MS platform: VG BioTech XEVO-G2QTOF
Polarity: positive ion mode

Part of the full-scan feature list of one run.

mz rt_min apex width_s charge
141.959 1.78 6.0e2 3 -
312.129 1.78 4.0e2 1 -
286.091 1.79 3.2e2 2 -
211.061 1.79 3.6e2 1 -
372.113 1.80 3.0e2 3 -
190.071 1.80 3.6e2 1 -
147.044 1.81 3.7e2 2 -
114.056 1.81 4.0e2 1 -
166.057 1.81 4.8e2 1 -
141.957 1.81 3.8e2 1 -
175.120 1.81 3.0e2 2 -
307.078 1.81 6.1e2 1 -
231.085 1.81 3.9e2 1 -
123.043 1.81 3.0e2 1 -
340.104 1.82 3.2e2 1 -
358.105 1.82 4.5e2 1 -
346.053 1.82 2.8e2 1 -
328.121 1.83 3.5e2 1 -
309.027 1.83 3.4e2 1 -
209.102 1.83 3.1e2 1 -
166.072 1.83 6.3e2 2 -
215.110 1.83 2.7e2 2 -
247.057 1.83 4.8e2 2 -
471.106 1.83 3.7e2 2 -
175.120 1.83 3.6e2 1 -
424.064 1.84 4.8e2 2 -
213.040 1.84 3.1e2 1 -
340.110 1.84 3.3e2 1 -
261.038 1.84 2.7e2 2 -
231.082 1.84 5.0e2 2 -
332.136 1.85 6.5e2 1 -
414.157 1.85 2.8e2 1 -
308.087 1.85 4.6e2 1 -
406.210 1.85 3.4e2 2 1
141.957 1.85 3.1e2 1 -
406.203 1.86 3.1e2 2 1
221.094 1.86 2.8e2 1 -
201.037 1.87 3.3e2 1 -
308.092 1.87 4.6e2 1 -
242.159 1.87 2.7e2 1 -
